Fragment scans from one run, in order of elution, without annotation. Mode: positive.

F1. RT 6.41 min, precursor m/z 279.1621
{"mz": [91.051, 125.068, 133.067, 137.082, 139.119, 142.121, 145.081, 149.022, 150.031, 152.109, 179.105, 216.980, 224.132, 225.085, 225.129, 235.098, 239.017, 249.921], "intensity": [344, 358, 510, 317, 400, 365, 296, 434, 372, 489, 310, 351, 999, 310, 344, 344, 303, 317]}

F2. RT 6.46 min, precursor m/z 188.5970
{"mz": [117.960, 118.971, 119.089, 124.004, 129.068, 138.067, 141.063, 148.064, 149.974, 152.965, 156.081, 157.071, 163.086, 166.046, 168.087, 177.086, 179.029, 186.093], "intensity": [579, 565, 605, 644, 539, 762, 697, 683, 513, 565, 999, 605, 605, 526, 644, 815, 500, 513]}

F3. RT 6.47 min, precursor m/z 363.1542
{"mz": [95.048, 109.106, 120.084, 192.997, 196.974, 242.080, 244.134, 256.993, 279.015, 285.935, 295.170, 317.144, 326.970, 335.151, 336.155, 336.196, 353.166, 361.229], "intensity": [181, 177, 190, 177, 190, 207, 202, 236, 173, 185, 185, 788, 202, 999, 320, 177, 421, 177]}

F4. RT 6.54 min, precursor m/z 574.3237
{"mz": [98.987, 104.107, 161.133, 173.021, 173.137, 184.075, 185.087, 185.137, 229.191, 296.117, 305.205, 329.093, 360.320, 389.306, 390.310, 505.347, 556.892, 574.323], "intensity": [428, 350, 435, 335, 385, 542, 342, 421, 414, 335, 371, 414, 378, 999, 478, 342, 371, 407]}

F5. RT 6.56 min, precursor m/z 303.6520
{"mz": [97.993, 123.044, 131.091, 132.097, 147.030, 149.042, 184.072, 184.124, 189.050, 193.055, 195.984, 198.963, 210.966, 212.241, 228.983, 260.165, 287.195, 297.232], "intensity": [612, 624, 762, 575, 587, 824, 999, 674, 612, 562, 575, 624, 624, 575, 674, 687, 637, 575]}

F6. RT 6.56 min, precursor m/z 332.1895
{"mz": [109.098, 112.046, 139.109, 163.117, 167.104, 177.029, 177.119, 194.122, 217.048, 233.093, 234.095, 235.103, 289.154, 290.156, 291.163, 307.166, 330.289, 332.186], "intensity": [151, 155, 169, 186, 165, 693, 151, 193, 176, 851, 172, 172, 999, 394, 169, 411, 250, 552]}

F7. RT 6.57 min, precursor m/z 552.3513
{"mz": [98.982, 109.066, 146.986, 147.834, 153.095, 168.077, 177.032, 220.942, 233.092, 289.153, 290.160, 307.266, 353.167, 365.229, 409.966, 450.769, 474.739, 489.338], "intensity": [94, 113, 98, 94, 128, 612, 105, 92, 167, 999, 126, 96, 116, 109, 96, 92, 103, 96]}

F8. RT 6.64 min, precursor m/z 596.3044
{"mz": [109.100, 135.118, 149.100, 189.990, 197.075, 207.931, 207.999, 211.067, 242.279, 263.126, 353.424, 389.307, 401.152, 415.221, 429.306, 491.260, 509.258, 510.254], "intensity": [310, 266, 271, 282, 266, 282, 331, 271, 266, 320, 299, 396, 271, 396, 293, 369, 999, 304]}

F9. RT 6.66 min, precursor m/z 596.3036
{"mz": [111.123, 120.967, 155.183, 207.999, 301.138, 315.272, 316.025, 339.342, 389.309, 390.316, 394.990, 402.142, 429.291, 491.254, 509.261, 510.267, 530.140, 596.299], "intensity": [356, 440, 335, 740, 370, 307, 349, 314, 433, 335, 342, 363, 300, 412, 999, 831, 307, 524]}

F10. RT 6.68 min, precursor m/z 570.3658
{"mz": [98.984, 106.051, 131.089, 151.114, 173.023, 177.169, 184.075, 191.174, 199.154, 207.994, 315.190, 315.263, 387.290, 389.304, 402.300, 483.239, 491.047, 510.263], "intensity": [179, 323, 185, 132, 262, 152, 643, 135, 138, 132, 141, 193, 273, 999, 157, 174, 149, 160]}

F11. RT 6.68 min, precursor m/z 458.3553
{"mz": [121.100, 125.101, 181.051, 201.096, 210.079, 215.140, 230.139, 247.132, 268.230, 272.205, 286.206, 303.173, 342.260, 343.264, 348.336, 374.311, 399.249, 416.850], "intensity": [228, 214, 255, 196, 201, 201, 356, 201, 224, 242, 999, 192, 287, 319, 228, 201, 196, 201]}

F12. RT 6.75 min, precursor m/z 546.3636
{"mz": [104.106, 184.077, 197.086, 247.244, 279.157, 281.213, 284.292, 292.141, 301.146, 305.183, 306.223, 323.208, 326.196, 349.187, 365.145, 444.234, 487.323, 508.211], "intensity": [413, 999, 324, 351, 372, 358, 344, 310, 331, 358, 372, 324, 358, 331, 344, 324, 379, 338]}

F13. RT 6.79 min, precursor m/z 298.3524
{"mz": [104.107, 112.988, 123.119, 135.053, 138.964, 146.075, 151.114, 156.179, 158.191, 158.964, 159.191, 170.912, 184.202, 186.223, 211.061, 212.991, 262.088, 262.881], "intensity": [387, 403, 419, 346, 371, 411, 363, 403, 637, 314, 346, 322, 330, 999, 338, 330, 419, 330]}

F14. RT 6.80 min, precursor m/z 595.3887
{"mz": [120.970, 189.990, 207.997, 288.931, 293.174, 295.152, 333.239, 376.246, 389.303, 445.288, 480.170, 491.251, 492.246, 509.266, 511.267, 512.296, 535.291, 595.388], "intensity": [347, 180, 815, 188, 226, 176, 180, 230, 489, 188, 196, 234, 188, 999, 276, 205, 209, 919]}

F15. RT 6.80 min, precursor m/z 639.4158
{"mz": [104.109, 202.898, 224.118, 251.138, 253.178, 313.144, 360.206, 365.133, 397.210, 421.217, 429.013, 465.207, 504.343, 509.243, 535.349, 551.265, 553.249, 639.409], "intensity": [322, 163, 178, 192, 148, 207, 152, 178, 170, 148, 207, 155, 222, 174, 148, 152, 185, 999]}

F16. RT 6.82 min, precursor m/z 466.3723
{"mz": [135.083, 135.123, 150.068, 168.077, 169.079, 292.298, 321.101, 330.075, 346.207, 346.244, 347.311, 366.653, 371.225, 383.177, 394.013, 448.356, 464.293, 466.366], "intensity": [147, 147, 355, 999, 141, 234, 147, 179, 186, 170, 173, 202, 144, 163, 160, 173, 141, 451]}

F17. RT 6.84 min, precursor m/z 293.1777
{"mz": [81.875, 104.105, 133.037, 138.016, 154.943, 160.048, 161.135, 169.977, 177.018, 178.938, 181.050, 184.074, 208.122, 217.039, 229.991, 241.028, 247.166, 273.220], "intensity": [377, 999, 377, 326, 311, 303, 303, 363, 296, 296, 385, 303, 326, 340, 370, 311, 303, 318]}

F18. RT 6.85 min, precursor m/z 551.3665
{"mz": [158.972, 164.079, 221.113, 231.215, 241.004, 270.313, 276.153, 277.086, 332.238, 363.300, 365.290, 381.198, 464.350, 482.796, 493.291, 509.264, 510.273, 525.221], "intensity": [649, 549, 562, 599, 662, 562, 662, 549, 612, 612, 999, 599, 562, 637, 774, 812, 587, 549]}

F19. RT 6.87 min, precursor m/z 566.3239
{"mz": [104.107, 171.118, 180.959, 206.117, 209.131, 283.008, 293.171, 293.244, 294.183, 294.231, 337.230, 346.922, 388.203, 393.231, 461.237, 504.300, 504.341, 563.379], "intensity": [999, 321, 379, 306, 306, 328, 729, 401, 635, 321, 335, 328, 306, 335, 460, 321, 379, 379]}

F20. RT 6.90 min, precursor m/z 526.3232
{"mz": [95.087, 104.109, 164.153, 177.169, 214.811, 249.251, 258.273, 285.281, 286.279, 303.145, 321.915, 341.303, 342.307, 354.295, 368.049, 421.221, 478.828, 508.331], "intensity": [203, 226, 212, 207, 203, 207, 198, 245, 203, 207, 217, 999, 330, 203, 198, 207, 245, 203]}

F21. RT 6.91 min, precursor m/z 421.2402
{"mz": [72.894, 123.082, 136.047, 146.981, 149.027, 155.010, 181.074, 184.995, 193.094, 207.967, 221.057, 239.082, 277.098, 312.870, 321.145, 348.195, 419.212, 419.275], "intensity": [285, 241, 241, 433, 290, 295, 241, 276, 231, 217, 482, 256, 389, 217, 413, 221, 221, 999]}

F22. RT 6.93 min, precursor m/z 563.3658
{"mz": [104.105, 125.039, 182.903, 193.080, 207.064, 219.061, 233.189, 270.316, 286.986, 291.166, 293.173, 294.179, 295.207, 315.190, 427.318, 442.261, 464.208, 479.360], "intensity": [161, 181, 165, 161, 193, 181, 173, 173, 161, 193, 999, 258, 222, 173, 173, 169, 177, 185]}

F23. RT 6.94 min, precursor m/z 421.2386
{"mz": [124.086, 133.035, 140.143, 147.977, 149.020, 179.098, 199.145, 200.101, 219.132, 221.054, 249.072, 249.255, 295.149, 311.049, 321.149, 330.057, 419.198, 419.276], "intensity": [239, 187, 374, 204, 217, 239, 182, 230, 200, 178, 204, 217, 191, 178, 217, 178, 178, 999]}

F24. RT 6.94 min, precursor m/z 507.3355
{"mz": [117.095, 184.072, 187.153, 203.029, 236.134, 267.090, 293.104, 299.211, 310.105, 316.694, 320.887, 337.215, 341.310, 409.680, 445.266, 446.278, 505.340, 507.328], "intensity": [143, 150, 117, 127, 135, 114, 117, 132, 122, 122, 161, 127, 117, 125, 150, 200, 272, 999]}

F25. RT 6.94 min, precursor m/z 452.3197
{"mz": [169.161, 187.150, 202.128, 205.081, 234.150, 236.158, 262.133, 273.026, 280.304, 293.173, 326.243, 335.212, 353.137, 353.350, 365.910, 366.139, 371.239, 449.270], "intensity": [363, 307, 349, 259, 335, 300, 328, 293, 999, 272, 265, 293, 272, 265, 314, 280, 363, 300]}

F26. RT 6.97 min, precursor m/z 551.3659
{"mz": [173.037, 195.104, 251.121, 270.308, 280.186, 308.233, 318.066, 321.226, 340.942, 341.298, 347.975, 361.204, 365.309, 366.135, 367.323, 536.279, 548.392, 549.398], "intensity": [656, 671, 999, 984, 642, 742, 727, 770, 628, 642, 813, 628, 828, 699, 699, 742, 785, 671]}

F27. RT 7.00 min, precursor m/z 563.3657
{"mz": [109.105, 133.101, 235.141, 270.306, 277.165, 290.210, 291.229, 293.172, 294.184, 333.243, 355.050, 363.174, 504.354, 521.136, 544.478, 546.290, 559.205, 561.355], "intensity": [183, 134, 162, 214, 134, 137, 162, 999, 144, 131, 156, 162, 211, 150, 156, 134, 153, 165]}

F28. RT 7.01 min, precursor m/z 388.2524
{"mz": [95.091, 109.066, 121.096, 147.133, 148.113, 149.025, 149.115, 165.159, 166.130, 170.931, 174.133, 176.108, 179.060, 211.067, 216.096, 223.074, 341.170, 386.241], "intensity": [854, 926, 708, 926, 799, 745, 872, 999, 726, 890, 745, 745, 763, 781, 799, 763, 708, 854]}

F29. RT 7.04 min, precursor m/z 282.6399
{"mz": [95.087, 98.983, 113.060, 136.933, 137.939, 138.833, 155.072, 161.009, 171.113, 177.087, 181.053, 184.082, 190.968, 192.995, 210.968, 212.150, 212.983, 221.087], "intensity": [931, 779, 779, 813, 796, 999, 796, 813, 847, 830, 847, 880, 982, 830, 813, 863, 931, 830]}

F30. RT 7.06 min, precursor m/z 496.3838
{"mz": [104.106, 105.110, 123.042, 124.999, 142.943, 173.079, 184.076, 185.074, 235.956, 240.108, 243.134, 302.200, 333.392, 343.320, 409.321, 435.032, 454.228, 496.390], "intensity": [999, 254, 254, 260, 304, 281, 701, 298, 298, 265, 287, 260, 243, 243, 243, 309, 243, 281]}

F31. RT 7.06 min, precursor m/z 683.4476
{"mz": [134.088, 171.076, 253.210, 289.144, 331.168, 371.168, 381.359, 387.165, 388.246, 417.288, 433.423, 453.053, 481.161, 501.243, 547.691, 594.192, 613.062, 640.304], "intensity": [754, 999, 848, 697, 754, 716, 886, 810, 773, 886, 942, 829, 904, 867, 716, 716, 754, 735]}

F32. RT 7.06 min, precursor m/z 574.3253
{"mz": [91.057, 133.106, 134.900, 157.096, 173.019, 190.171, 259.129, 293.056, 308.110, 309.191, 332.756, 361.212, 389.307, 390.306, 391.314, 416.845, 459.780, 466.251], "intensity": [442, 538, 480, 451, 432, 423, 451, 528, 471, 432, 500, 451, 692, 586, 999, 509, 451, 442]}

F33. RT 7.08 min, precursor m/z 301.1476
{"mz": [102.924, 118.920, 121.008, 123.079, 130.028, 136.075, 136.930, 145.107, 154.941, 172.956, 174.138, 178.943, 184.076, 192.957, 195.945, 210.970, 242.185, 287.161], "intensity": [216, 355, 222, 250, 244, 239, 999, 239, 222, 300, 228, 344, 278, 322, 250, 322, 233, 239]}

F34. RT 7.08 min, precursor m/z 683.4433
{"mz": [151.151, 174.028, 181.050, 307.108, 331.226, 335.255, 345.148, 356.270, 361.231, 374.168, 379.981, 388.254, 417.064, 515.305, 518.504, 556.774, 623.116, 683.434], "intensity": [192, 156, 197, 184, 160, 164, 180, 197, 160, 160, 176, 217, 184, 233, 168, 192, 160, 999]}

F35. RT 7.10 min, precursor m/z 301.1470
{"mz": [114.033, 118.923, 136.933, 147.131, 151.070, 154.942, 155.915, 160.986, 172.948, 184.114, 192.963, 204.978, 207.035, 215.018, 234.927, 235.061, 243.065, 267.002], "intensity": [196, 486, 999, 201, 201, 410, 223, 205, 250, 201, 254, 201, 232, 250, 192, 294, 236, 205]}

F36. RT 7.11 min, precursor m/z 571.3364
{"mz": [184.078, 189.170, 216.985, 246.082, 275.207, 291.116, 291.162, 291.230, 293.172, 293.237, 297.235, 301.141, 302.147, 303.122, 303.148, 319.151, 465.233, 483.246], "intensity": [189, 80, 71, 69, 68, 67, 69, 126, 934, 74, 92, 999, 494, 98, 150, 152, 104, 75]}

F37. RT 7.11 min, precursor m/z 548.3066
{"mz": [104.106, 120.964, 184.083, 208.000, 270.317, 279.157, 282.035, 291.236, 293.176, 301.139, 341.306, 342.312, 461.266, 462.268, 463.262, 487.267, 488.286, 548.307], "intensity": [346, 250, 264, 773, 999, 629, 399, 264, 648, 764, 720, 375, 480, 490, 370, 355, 423, 283]}

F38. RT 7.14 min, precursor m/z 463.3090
{"mz": [97.038, 144.005, 174.125, 182.120, 206.057, 216.070, 317.197, 332.085, 346.026, 349.213, 363.220, 374.292, 377.216, 385.290, 405.217, 406.261, 419.185, 463.302], "intensity": [279, 192, 192, 244, 262, 192, 201, 205, 201, 188, 201, 231, 196, 305, 231, 257, 205, 999]}

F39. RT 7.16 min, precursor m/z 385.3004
{"mz": [97.069, 107.051, 109.064, 111.048, 121.103, 125.059, 163.117, 199.120, 223.068, 258.191, 262.156, 270.308, 274.099, 297.276, 301.056, 301.111, 324.330, 344.893], "intensity": [419, 393, 678, 375, 437, 999, 419, 410, 518, 455, 455, 598, 384, 375, 419, 419, 375, 500]}

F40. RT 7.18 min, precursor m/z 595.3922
{"mz": [104.110, 133.087, 137.059, 148.088, 193.097, 194.915, 195.010, 207.996, 235.135, 271.315, 277.159, 279.187, 301.137, 315.192, 361.083, 397.037, 499.720, 552.293], "intensity": [589, 490, 449, 500, 739, 490, 480, 500, 480, 439, 480, 449, 999, 829, 490, 439, 490, 459]}

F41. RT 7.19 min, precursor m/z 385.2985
{"mz": [107.051, 114.053, 120.042, 121.101, 147.075, 148.108, 155.069, 157.068, 161.962, 167.110, 167.152, 176.106, 187.142, 194.120, 297.901, 324.329, 356.251, 385.293], "intensity": [129, 138, 129, 267, 132, 165, 150, 132, 126, 235, 129, 132, 150, 303, 138, 194, 129, 999]}

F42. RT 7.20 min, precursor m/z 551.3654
{"mz": [176.992, 184.124, 207.997, 227.990, 270.311, 321.293, 341.308, 343.325, 367.320, 461.261, 462.267, 463.235, 463.262, 479.255, 481.255, 489.349, 504.266, 548.279], "intensity": [305, 310, 999, 316, 655, 361, 559, 372, 491, 835, 734, 390, 378, 796, 350, 423, 327, 322]}

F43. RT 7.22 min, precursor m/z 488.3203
{"mz": [120.967, 145.997, 164.010, 176.992, 177.994, 195.001, 241.881, 292.917, 295.323, 347.292, 365.145, 365.297, 427.262, 445.202, 445.270, 446.270, 447.277, 461.236], "intensity": [77, 122, 81, 555, 78, 164, 61, 84, 77, 71, 59, 121, 158, 69, 999, 279, 140, 55]}

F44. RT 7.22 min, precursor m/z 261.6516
{"mz": [108.946, 136.932, 137.071, 153.016, 154.943, 156.089, 160.928, 162.969, 167.104, 175.947, 177.082, 178.135, 179.012, 197.942, 198.920, 210.969, 219.070, 227.087], "intensity": [622, 867, 848, 867, 867, 999, 622, 716, 773, 716, 867, 660, 678, 811, 829, 792, 660, 942]}

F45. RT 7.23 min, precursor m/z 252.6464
{"mz": [105.073, 108.908, 118.918, 123.084, 124.994, 136.932, 151.918, 154.941, 169.938, 172.959, 185.086, 192.961, 193.087, 206.060, 211.128, 216.939, 240.142, 251.127], "intensity": [331, 324, 489, 324, 344, 999, 448, 482, 324, 407, 379, 338, 413, 338, 296, 469, 310, 372]}

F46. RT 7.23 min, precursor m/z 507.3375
{"mz": [155.010, 155.064, 167.986, 168.079, 213.110, 235.132, 242.133, 353.170, 360.044, 376.246, 446.283, 449.234, 450.255, 490.362, 491.387, 505.324, 505.373, 505.414], "intensity": [205, 149, 416, 999, 137, 143, 146, 149, 155, 285, 155, 336, 140, 298, 167, 155, 190, 155]}

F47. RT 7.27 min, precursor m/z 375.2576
{"mz": [91.057, 119.086, 133.067, 145.103, 155.109, 166.151, 173.137, 183.115, 190.100, 199.106, 202.020, 249.113, 280.099, 287.057, 305.176, 314.975, 318.933, 321.233], "intensity": [613, 613, 559, 586, 573, 613, 546, 653, 573, 573, 586, 999, 639, 639, 559, 586, 666, 573]}

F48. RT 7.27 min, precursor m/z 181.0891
{"mz": [53.955, 107.049, 108.054, 110.062, 116.931, 136.982, 157.098], "intensity": [314, 999, 285, 209, 302, 302, 145]}

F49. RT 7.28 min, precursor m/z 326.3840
{"mz": [98.975, 120.925, 127.081, 136.933, 140.959, 154.938, 158.040, 159.017, 174.988, 175.947, 184.072, 186.219, 187.229, 214.088, 225.133, 225.166, 250.995, 326.381], "intensity": [398, 433, 371, 486, 398, 318, 362, 362, 477, 336, 327, 973, 354, 362, 371, 416, 416, 999]}

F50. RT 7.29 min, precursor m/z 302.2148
{"mz": [104.109, 116.985, 118.919, 131.006, 135.982, 136.931, 150.982, 153.031, 154.942, 169.902, 172.119, 172.948, 180.959, 184.916, 186.965, 187.090, 188.957, 195.925], "intensity": [380, 403, 373, 432, 380, 999, 336, 343, 373, 343, 388, 365, 663, 470, 388, 343, 373, 358]}

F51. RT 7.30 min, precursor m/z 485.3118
{"mz": [145.998, 176.990, 177.999, 195.003, 294.319, 302.216, 312.326, 364.961, 365.303, 427.258, 428.255, 441.349, 441.796, 442.170, 445.124, 445.269, 446.271, 461.235], "intensity": [84, 88, 27, 72, 36, 30, 33, 38, 44, 155, 37, 30, 27, 33, 29, 999, 163, 49]}

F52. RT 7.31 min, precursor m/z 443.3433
{"mz": [125.101, 152.075, 165.085, 169.092, 181.123, 192.953, 197.083, 210.971, 217.083, 223.163, 235.138, 293.138, 315.151, 329.100, 335.102, 341.188, 392.292, 425.254], "intensity": [872, 945, 727, 927, 872, 999, 781, 945, 781, 781, 709, 818, 781, 927, 709, 945, 836, 927]}

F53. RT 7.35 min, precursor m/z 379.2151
{"mz": [109.100, 117.071, 119.085, 124.117, 143.071, 143.094, 148.125, 184.124, 200.964, 201.136, 232.023, 263.211, 296.155, 303.294, 319.221, 335.048, 377.232, 379.210], "intensity": [356, 764, 333, 371, 999, 371, 386, 386, 356, 386, 333, 409, 416, 371, 394, 356, 545, 379]}

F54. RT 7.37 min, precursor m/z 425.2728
{"mz": [107.084, 121.103, 123.112, 131.090, 133.092, 152.104, 163.109, 191.119, 191.182, 192.959, 193.061, 197.142, 210.117, 219.111, 236.132, 305.193, 352.213, 358.196], "intensity": [704, 835, 704, 802, 786, 819, 704, 753, 704, 704, 753, 852, 737, 901, 934, 917, 720, 999]}

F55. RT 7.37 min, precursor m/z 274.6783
{"mz": [104.106, 105.075, 116.078, 136.935, 151.920, 152.018, 152.957, 156.092, 172.955, 180.098, 184.075, 197.139, 199.080, 208.002, 210.980, 233.125, 254.995, 257.003], "intensity": [681, 651, 741, 999, 757, 893, 696, 636, 636, 636, 969, 726, 878, 651, 741, 696, 726, 696]}

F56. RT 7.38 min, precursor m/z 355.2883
{"mz": [100.079, 107.084, 112.984, 113.056, 115.051, 134.097, 135.160, 145.098, 157.056, 163.150, 172.124, 178.018, 197.044, 239.144, 243.217, 271.161, 285.145, 339.100], "intensity": [699, 656, 614, 571, 614, 699, 599, 585, 999, 585, 642, 699, 642, 628, 714, 628, 585, 699]}

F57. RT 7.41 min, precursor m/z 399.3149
{"mz": [133.103, 135.118, 157.103, 180.135, 181.047, 185.078, 201.159, 210.966, 243.292, 245.077, 293.235, 311.293, 322.911, 329.179, 366.400, 397.120, 397.263, 399.309], "intensity": [133, 156, 122, 125, 116, 150, 167, 127, 144, 122, 122, 266, 125, 130, 224, 141, 136, 999]}

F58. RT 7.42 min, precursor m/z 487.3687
{"mz": [121.100, 137.063, 142.093, 177.071, 191.138, 193.086, 211.093, 245.122, 255.120, 346.236, 367.189, 367.214, 388.933, 407.210, 416.898, 445.259, 446.275, 485.352], "intensity": [749, 781, 781, 858, 687, 843, 702, 718, 765, 827, 843, 765, 718, 734, 781, 999, 702, 937]}

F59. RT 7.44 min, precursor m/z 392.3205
{"mz": [126.105, 149.028, 149.095, 150.062, 151.109, 184.064, 189.088, 191.075, 204.893, 212.971, 223.062, 249.110, 261.177, 262.177, 276.196, 282.221, 308.145, 375.818], "intensity": [355, 735, 330, 330, 421, 355, 339, 355, 561, 495, 396, 355, 438, 355, 999, 413, 330, 330]}

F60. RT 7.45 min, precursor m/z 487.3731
{"mz": [102.094, 105.118, 125.112, 142.951, 177.018, 194.121, 226.140, 233.140, 252.040, 318.076, 367.205, 368.199, 377.231, 379.132, 408.355, 410.833, 421.376, 485.380], "intensity": [613, 679, 640, 586, 679, 679, 586, 666, 799, 679, 919, 946, 600, 666, 746, 999, 640, 653]}

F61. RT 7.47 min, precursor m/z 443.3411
{"mz": [123.101, 137.134, 149.132, 165.106, 184.081, 200.149, 207.167, 208.096, 235.095, 239.098, 308.250, 353.298, 357.259, 367.214, 396.264, 399.229, 403.264, 443.335], "intensity": [60, 80, 64, 60, 77, 62, 61, 62, 65, 64, 78, 77, 60, 61, 62, 58, 80, 999]}

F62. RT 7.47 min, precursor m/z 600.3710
{"mz": [104.108, 167.078, 286.306, 286.892, 291.230, 292.039, 293.176, 309.205, 311.254, 317.186, 345.167, 349.038, 463.269, 473.304, 504.757, 532.368, 533.377, 534.383], "intensity": [412, 205, 151, 151, 171, 171, 188, 235, 144, 161, 151, 151, 171, 999, 144, 429, 295, 164]}

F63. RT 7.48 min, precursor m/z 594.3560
{"mz": [89.110, 104.107, 157.093, 163.147, 209.123, 250.094, 309.203, 310.208, 351.269, 427.722, 429.662, 452.249, 461.404, 482.275, 490.254, 512.360, 534.360, 535.266], "intensity": [119, 355, 93, 82, 79, 82, 999, 493, 77, 105, 100, 82, 79, 77, 77, 96, 77, 96]}

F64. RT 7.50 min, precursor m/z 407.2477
{"mz": [109.075, 119.087, 123.042, 135.076, 150.894, 172.119, 184.072, 196.095, 206.152, 214.167, 264.190, 293.138, 306.175, 309.198, 320.210, 341.123, 345.271, 405.219], "intensity": [979, 779, 859, 739, 739, 739, 999, 779, 719, 959, 799, 819, 919, 739, 899, 779, 759, 899]}

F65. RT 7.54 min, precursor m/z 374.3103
{"mz": [91.055, 97.065, 119.085, 120.090, 123.081, 128.113, 132.979, 136.107, 147.121, 165.126, 172.127, 203.057, 245.114, 316.227, 318.151, 327.178, 329.948, 357.262], "intensity": [684, 684, 758, 758, 832, 832, 758, 684, 777, 796, 796, 796, 684, 814, 999, 740, 703, 684]}

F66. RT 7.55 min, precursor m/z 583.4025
{"mz": [186.117, 215.105, 215.149, 244.163, 269.090, 277.215, 281.213, 302.209, 303.131, 307.157, 311.269, 353.308, 374.298, 479.294, 532.359, 562.349, 580.324, 581.340], "intensity": [539, 494, 539, 562, 562, 505, 516, 999, 572, 494, 505, 584, 494, 550, 505, 595, 572, 640]}

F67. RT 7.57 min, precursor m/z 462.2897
{"mz": [123.042, 123.077, 133.067, 181.121, 196.070, 202.124, 208.133, 221.157, 226.148, 248.125, 261.148, 266.144, 308.135, 400.238, 402.256, 403.263, 433.210, 460.256], "intensity": [342, 368, 342, 520, 362, 605, 999, 348, 546, 618, 348, 388, 348, 500, 473, 381, 368, 500]}

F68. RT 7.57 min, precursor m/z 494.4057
{"mz": [98.986, 124.048, 135.000, 150.070, 168.078, 224.103, 233.073, 276.179, 321.123, 323.115, 342.049, 375.251, 378.210, 392.158, 433.252, 476.381, 477.389, 492.256], "intensity": [194, 194, 186, 380, 999, 174, 186, 202, 329, 186, 178, 246, 178, 226, 500, 404, 305, 178]}

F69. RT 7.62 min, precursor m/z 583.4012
{"mz": [157.105, 191.105, 211.090, 243.121, 278.140, 293.178, 301.143, 302.210, 302.249, 304.140, 311.259, 341.129, 349.223, 350.910, 496.885, 560.711, 562.348, 583.397], "intensity": [206, 220, 201, 245, 201, 450, 338, 397, 284, 220, 220, 206, 220, 279, 215, 215, 250, 999]}

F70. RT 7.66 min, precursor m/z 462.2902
{"mz": [107.105, 122.103, 133.104, 191.075, 191.127, 207.061, 208.137, 223.131, 228.103, 249.186, 290.136, 291.121, 326.142, 361.216, 362.231, 389.311, 390.871, 402.358], "intensity": [539, 505, 539, 516, 595, 628, 999, 651, 516, 550, 921, 494, 561, 494, 539, 494, 494, 550]}

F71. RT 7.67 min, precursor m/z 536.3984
{"mz": [136.078, 267.209, 275.281, 286.139, 287.155, 335.230, 341.176, 380.133, 430.776, 437.232, 449.186, 491.331, 493.357, 497.792, 502.287, 515.374, 534.326, 536.397], "intensity": [288, 189, 189, 214, 249, 189, 398, 318, 209, 199, 229, 199, 189, 253, 259, 209, 333, 999]}

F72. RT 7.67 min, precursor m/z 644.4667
{"mz": [132.106, 137.054, 172.117, 222.908, 261.110, 293.183, 300.118, 308.191, 341.173, 363.179, 365.138, 374.285, 374.314, 376.312, 379.249, 388.252, 449.292, 642.416], "intensity": [560, 560, 538, 483, 505, 483, 604, 483, 999, 516, 527, 472, 461, 472, 461, 571, 527, 637]}

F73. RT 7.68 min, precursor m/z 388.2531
{"mz": [107.053, 121.103, 131.086, 142.062, 148.112, 167.103, 176.106, 182.077, 194.120, 226.011, 262.175, 276.118, 277.125, 328.229, 341.174, 342.173, 377.290, 385.280], "intensity": [281, 309, 276, 281, 579, 447, 403, 270, 309, 292, 420, 999, 635, 453, 425, 436, 287, 304]}

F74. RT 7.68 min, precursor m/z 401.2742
{"mz": [95.084, 109.100, 153.056, 161.155, 190.075, 217.115, 223.065, 249.188, 271.017, 271.076, 271.102, 284.272, 303.196, 311.301, 325.208, 333.167, 399.186, 399.309], "intensity": [189, 162, 293, 154, 285, 201, 162, 170, 174, 170, 147, 235, 150, 201, 174, 174, 212, 999]}

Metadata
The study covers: Acropora, Porites
Mass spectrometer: maXis
Study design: Coral holobionts on remote reef islands were sampled along transects across the interface with competing algae or other corals. Samples A to E run from coral, through the interaction zone, into the competitor. The study tests how self versus non-self interactions change the coral metabolome.
Preparation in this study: Tissue discs extracted in 70% methanol/30% water; Bruker maXis qTOF, water-acetonitrile gradient with 0.1% formic acid, 0.5 ml/min, positive mode data-dependent MS/MS.
This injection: transect sample: B; method: maXis qTOF positive mode; extract: 70% methanol; material: coral or algae tissue disc; setting: Flint island
Title: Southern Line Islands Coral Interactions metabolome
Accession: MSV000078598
